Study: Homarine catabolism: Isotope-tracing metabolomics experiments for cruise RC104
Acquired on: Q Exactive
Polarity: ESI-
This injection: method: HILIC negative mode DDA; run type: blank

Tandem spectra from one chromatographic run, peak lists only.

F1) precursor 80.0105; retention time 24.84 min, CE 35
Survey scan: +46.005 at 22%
(63.9612 100)

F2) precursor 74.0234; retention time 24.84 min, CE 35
(57.9922 100)
(59.0126 3)
(59.9840 12)
(74.0235 99)

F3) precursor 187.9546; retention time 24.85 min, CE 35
(56.9946 100)
(59.9840 8)
(60.9874 8)
(65.0133 8)
(65.9973 11)
(82.0398 7)
(84.9894 11)
(91.0290 5)
(106.0400 5)
(107.0238 5)
(109.0395 4)
(120.0556 6)
(121.0396 6)
(122.0348 6)
(133.0396 6)
(145.0398 5)
(147.0669 5)
(148.0506 10)
(149.0346 6)
(149.9774 8)
(163.0504 15)
(163.0618 9)

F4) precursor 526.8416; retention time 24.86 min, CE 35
(56.9945 4)
(60.9919 8)
(188.9387 21)
(206.9494 9)
(294.9035 17)
(312.9144 10)
(400.8678 43)
(506.8321 100)
(507.3342 5)

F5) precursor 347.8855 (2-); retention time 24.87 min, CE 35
(56.9945 12)
(162.9590 5)
(188.9385 100)
(206.9492 38)
(294.9033 67)
(312.9141 31)
(347.8857 18)
(356.9044 4)
(400.8675 80)
(506.8317 12)

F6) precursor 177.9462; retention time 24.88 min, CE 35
(56.9945 11)
(65.0133 3)
(65.9973 5)
(71.9816 100)
(107.0239 5)
(109.0395 4)
(121.0396 5)
(122.9664 9)
(137.0346 4)
(140.9771 6)
(148.0506 3)
(151.0502 8)
(160.0508 3)
(166.9565 6)

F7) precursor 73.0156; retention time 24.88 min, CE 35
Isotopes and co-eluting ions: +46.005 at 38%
(50.2854 3)
(54.0714 3)
(57.9922 10)
(61.3293 3)
(73.0157 100)

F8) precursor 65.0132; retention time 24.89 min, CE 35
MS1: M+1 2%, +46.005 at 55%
(64.0055 5)
(65.0133 100)

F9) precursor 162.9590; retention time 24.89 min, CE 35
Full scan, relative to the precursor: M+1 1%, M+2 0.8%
(56.9946 100)
(122.9664 65)
(140.9771 41)
(162.9592 16)

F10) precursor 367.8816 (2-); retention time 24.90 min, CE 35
(56.9946 7)
(162.9592 5)
(188.9386 82)
(206.9493 31)
(228.9314 11)
(294.9034 63)
(312.9143 36)
(334.8961 40)
(347.8857 30)
(356.9046 3)
(367.8818 9)
(400.8676 100)
(506.8318 11)

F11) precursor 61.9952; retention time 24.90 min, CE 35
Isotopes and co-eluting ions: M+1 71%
(60.9918 2)
(61.9871 91)
(61.9952 100)

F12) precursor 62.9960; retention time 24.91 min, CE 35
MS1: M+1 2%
(62.9961 100)
